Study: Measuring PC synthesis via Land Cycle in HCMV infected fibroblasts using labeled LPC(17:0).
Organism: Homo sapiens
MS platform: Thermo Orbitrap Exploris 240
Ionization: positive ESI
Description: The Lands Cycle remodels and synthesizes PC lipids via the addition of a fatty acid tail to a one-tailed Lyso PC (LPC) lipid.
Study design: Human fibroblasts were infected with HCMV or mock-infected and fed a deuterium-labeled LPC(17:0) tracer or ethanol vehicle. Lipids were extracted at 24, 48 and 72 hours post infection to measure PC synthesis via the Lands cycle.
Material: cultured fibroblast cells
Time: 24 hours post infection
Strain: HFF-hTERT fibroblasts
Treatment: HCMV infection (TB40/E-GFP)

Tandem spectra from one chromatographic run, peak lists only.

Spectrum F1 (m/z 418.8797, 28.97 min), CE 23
(64.9762 642); (75.0864 812)
(121.0833 680); (139.1240 763)
(199.0447 759); (228.9686 906)
(350.8922 999)

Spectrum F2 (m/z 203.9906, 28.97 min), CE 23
(84.0726 131); (106.1118 117)
(133.9028 130); (145.0968 119)
(202.0896 251); (203.9902 999)

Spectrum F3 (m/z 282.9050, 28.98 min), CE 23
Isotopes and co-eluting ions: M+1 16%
(53.2769 458); (53.3585 398)
(63.1969 508); (72.3410 425)
(73.6764 440); (120.4378 411)
(202.0659 999); (202.0894 933)

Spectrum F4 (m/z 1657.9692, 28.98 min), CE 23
(429.7354 718); (592.7990 702)
(752.6746 799); (1173.5768 850)
(1180.2357 999); (1218.2097 639)
(1450.7709 774)

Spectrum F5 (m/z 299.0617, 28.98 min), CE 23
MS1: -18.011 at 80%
(65.1842 549); (78.2170 531)
(118.7075 528); (124.6926 522)
(127.8859 553); (134.3940 573)
(202.0894 999)

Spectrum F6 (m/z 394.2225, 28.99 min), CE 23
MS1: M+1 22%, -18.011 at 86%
(53.9436 659); (77.9098 734)
(88.9784 999); (97.0062 847)
(156.8115 703); (225.1705 703)
(228.9718 846); (390.0593 687)

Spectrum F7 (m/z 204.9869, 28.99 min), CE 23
(46.9970 84); (85.0241 95)
(88.9782 206); (202.0893 173)
(204.9867 999)

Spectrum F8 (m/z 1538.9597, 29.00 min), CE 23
(167.0167 671); (187.0790 794)
(281.4684 711); (308.4453 686)
(309.3891 750); (346.2904 722)
(352.8584 730); (371.0661 746)
(425.9771 774); (475.6514 999)
(615.2910 809); (1115.6172 838)
(1182.3036 943)

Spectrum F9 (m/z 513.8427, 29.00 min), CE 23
(119.0400 719); (228.9594 999)
(317.3816 901); (388.4721 903)

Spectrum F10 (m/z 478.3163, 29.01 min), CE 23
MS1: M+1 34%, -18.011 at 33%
(62.8838 503); (141.1678 579)
(202.0895 999); (359.9182 508)
(370.7274 481); (437.2823 611)

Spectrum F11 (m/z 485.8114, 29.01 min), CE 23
(56.9253 114); (101.0621 123)
(168.1211 118); (202.0776 999)
(315.2885 120); (329.1597 135)

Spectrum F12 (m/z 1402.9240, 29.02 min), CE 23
(202.0779 999); (203.0814 185)
(228.9692 236); (259.2565 173)
(417.1176 167); (481.1963 179)
(828.2406 187); (1138.9318 148)

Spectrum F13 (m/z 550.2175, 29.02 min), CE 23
(79.0031 215); (202.0779 999)
(228.9657 858); (300.3391 203)
(321.0325 194)

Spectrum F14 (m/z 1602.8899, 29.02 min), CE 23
(202.0777 999); (258.5351 153)
(336.5210 157); (357.7834 153)
(678.6039 186); (893.0438 189)
(1003.2104 187)

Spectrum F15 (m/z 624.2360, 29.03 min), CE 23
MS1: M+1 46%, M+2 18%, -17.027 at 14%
(66.0564 156); (66.9297 147)
(75.0290 165); (119.1164 172)
(185.8596 161); (202.0775 999)
(203.0849 181); (228.9665 186)
(231.1696 180); (403.4418 168)

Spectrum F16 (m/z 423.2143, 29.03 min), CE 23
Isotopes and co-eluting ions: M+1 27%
(68.0780 73); (102.9315 61)
(116.1373 82); (189.0193 74)
(202.0778 463); (203.0822 75)
(386.7001 71); (410.4032 74)
(423.2139 999)

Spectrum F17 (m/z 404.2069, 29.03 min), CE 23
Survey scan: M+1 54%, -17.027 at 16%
(60.9911 146); (67.0527 138)
(88.9782 212); (106.9782 161)
(142.9328 166); (202.0776 999)
(219.8897 168); (387.9921 175)
(402.2416 174)

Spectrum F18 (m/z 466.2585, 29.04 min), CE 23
(106.0915 226); (115.0525 202)
(159.1510 216); (198.9111 208)
(202.0777 999); (263.9616 200)

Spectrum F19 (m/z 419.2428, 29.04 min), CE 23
(87.8791 196); (202.0777 999)
(332.2523 191); (392.0038 175)

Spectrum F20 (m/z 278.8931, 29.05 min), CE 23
(63.0573 190); (70.0478 238)
(143.8274 194); (202.0777 999)
(222.9974 182); (228.9539 251)
(228.9667 235)

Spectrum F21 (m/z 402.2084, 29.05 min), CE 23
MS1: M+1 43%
(77.1081 148); (202.0775 999)
(309.8327 236)

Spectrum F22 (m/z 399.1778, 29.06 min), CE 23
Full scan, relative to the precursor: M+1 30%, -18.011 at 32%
(90.9769 59); (134.1176 43)
(209.1970 48); (228.9674 42)
(262.8279 34); (399.1779 999)

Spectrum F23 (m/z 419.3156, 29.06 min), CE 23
(55.7149 908); (60.3554 939)
(62.7595 869); (69.7867 848)
(80.1833 771); (105.1958 821)
(108.2506 805); (161.6194 824)
(172.2608 964); (187.0890 762)
(215.2771 760); (228.9608 999)
(265.1712 806); (269.6396 784)

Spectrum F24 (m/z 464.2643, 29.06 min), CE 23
(75.0463 634); (225.9840 780)
(264.9991 999); (345.6648 774)

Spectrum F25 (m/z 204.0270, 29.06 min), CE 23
(45.9981 100); (88.1164 105)
(123.1521 104); (148.1783 97)
(204.0267 999)

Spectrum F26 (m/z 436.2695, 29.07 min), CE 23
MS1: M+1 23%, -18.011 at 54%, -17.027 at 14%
(95.0870 504); (166.9059 464)
(228.9584 687); (228.9713 999)
(233.9194 488); (248.7422 430)
(269.8816 523); (429.7902 615)

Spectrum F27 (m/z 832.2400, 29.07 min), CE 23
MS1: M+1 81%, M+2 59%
(97.0356 79); (107.9670 112)
(141.9436 81); (168.1829 72)
(201.8608 80); (203.0851 517)
(221.0848 170); (239.0950 127)
(281.0518 111); (299.0619 300)
(335.6682 101); (347.3872 72)
(355.0699 999); (415.0381 146)
(429.0879 153); (663.3351 78)

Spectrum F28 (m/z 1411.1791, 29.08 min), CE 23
(179.6243 999); (217.7150 959)
(293.6062 992); (489.3713 982)
(543.1896 950); (551.0741 989)

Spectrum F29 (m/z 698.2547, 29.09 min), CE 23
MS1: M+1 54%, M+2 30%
(150.8821 513); (174.1423 569)
(228.9656 614); (239.0940 999)
(295.1040 678); (369.1216 577)

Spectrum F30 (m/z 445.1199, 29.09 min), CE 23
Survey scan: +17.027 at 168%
(62.5387 878); (65.0734 940)
(81.4442 826); (127.7020 870)
(130.2795 855); (163.4390 874)
(173.8231 833); (249.5048 903)
(258.4180 921); (415.4551 999)

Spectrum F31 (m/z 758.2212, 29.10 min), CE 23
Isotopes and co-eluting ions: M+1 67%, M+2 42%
(88.0048 62); (149.0451 112)
(167.0559 104); (170.9759 51)
(221.0843 116); (225.0435 88)
(239.0954 183); (281.0511 413)
(295.1028 83); (299.0616 999)
(324.9984 57); (341.0180 100)
(355.0696 410); (359.0282 329)
(415.0370 434); (429.0880 685)
(503.1078 731); (506.0170 73)
(533.3301 71); (615.2828 65)
(682.8564 62)

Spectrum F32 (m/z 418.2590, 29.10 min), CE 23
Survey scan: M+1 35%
(63.8827 403); (79.0729 427)
(104.9922 400); (144.1256 425)
(202.0895 999); (228.9655 482)
(250.0418 528); (369.7502 446)

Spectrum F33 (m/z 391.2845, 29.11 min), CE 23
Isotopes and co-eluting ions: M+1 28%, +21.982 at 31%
(55.0654 788); (88.9782 999)
(184.8449 665); (221.2482 644)
(343.2953 630); (366.8632 590)

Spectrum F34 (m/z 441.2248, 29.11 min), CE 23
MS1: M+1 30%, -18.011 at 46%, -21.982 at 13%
(55.4990 34); (58.1800 30)
(62.3337 32); (72.7649 34)
(97.6708 28); (202.0895 72)
(441.2243 999)

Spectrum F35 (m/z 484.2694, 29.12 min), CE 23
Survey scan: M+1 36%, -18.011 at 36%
(200.1893 597); (258.9548 585)
(281.2866 634); (346.2115 659)
(382.0371 602); (468.6690 590)
(484.2745 999)

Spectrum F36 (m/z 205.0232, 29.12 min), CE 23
(71.0445 102); (79.0067 91)
(88.9783 228); (202.0895 179)
(205.0230 999)

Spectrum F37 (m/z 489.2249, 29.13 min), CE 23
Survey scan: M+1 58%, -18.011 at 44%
(55.9093 44); (246.8806 43)
(268.2322 50); (489.2251 999)

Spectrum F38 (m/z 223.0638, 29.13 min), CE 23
(62.0370 189); (120.1446 189)
(150.9533 187); (166.9882 220)
(223.0634 999)

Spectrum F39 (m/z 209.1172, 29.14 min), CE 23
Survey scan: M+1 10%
(135.0804 763); (209.1172 999)

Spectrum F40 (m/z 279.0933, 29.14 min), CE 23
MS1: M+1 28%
(129.9400 63); (140.1047 65)
(144.0501 63); (202.0894 126)
(279.0931 999)

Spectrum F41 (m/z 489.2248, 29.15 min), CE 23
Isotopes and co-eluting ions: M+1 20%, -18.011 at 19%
(95.8701 797); (98.1052 844)
(114.8386 836); (128.8961 742)
(245.9526 999)

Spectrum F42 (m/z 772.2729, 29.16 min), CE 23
(88.9534 552); (88.9782 727)
(151.9019 531); (202.0894 999)
(277.0590 531); (394.1148 522)
(485.8808 664); (494.2559 571)
(759.4794 533)

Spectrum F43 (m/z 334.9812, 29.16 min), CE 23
(85.8915 679); (205.0230 999)
(245.2648 652); (290.9078 684)
(298.8299 704)

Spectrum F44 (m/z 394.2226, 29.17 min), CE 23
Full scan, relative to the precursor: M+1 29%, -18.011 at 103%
(66.9481 845); (76.9178 726)
(88.9783 999); (201.0708 882)
(228.9678 938); (332.6669 814)

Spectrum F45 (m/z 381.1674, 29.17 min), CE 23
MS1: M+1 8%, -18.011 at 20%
(52.2080 43); (55.7365 41)
(59.6302 50); (70.1267 54)
(94.5578 42); (99.3714 45)
(99.7429 50); (109.1557 42)
(145.4213 46); (160.6825 42)
(216.2051 44); (381.1674 999)

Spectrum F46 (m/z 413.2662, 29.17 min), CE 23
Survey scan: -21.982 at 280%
(157.8728 120); (202.0894 246)
(228.9635 130); (229.8648 112)
(265.8178 130); (297.9586 107)
(312.2980 124); (413.2660 999)

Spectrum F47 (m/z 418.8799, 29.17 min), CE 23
(53.9362 463); (136.8222 546)
(194.2218 586); (202.0894 999)
(277.8238 527); (382.1479 514)

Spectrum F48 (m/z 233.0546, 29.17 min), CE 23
(63.8966 124); (88.9785 164)
(233.0546 999)

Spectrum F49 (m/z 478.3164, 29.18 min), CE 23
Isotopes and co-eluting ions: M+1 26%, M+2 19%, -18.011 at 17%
(159.8342 952); (161.9156 922)
(203.1865 879); (426.8852 999)

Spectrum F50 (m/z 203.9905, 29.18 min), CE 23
(103.0163 115); (114.9652 95)
(203.9906 999)

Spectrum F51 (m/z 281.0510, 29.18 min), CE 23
(52.8993 432); (90.1017 478)
(103.1425 439); (106.0232 452)
(217.1295 575); (281.0508 999)
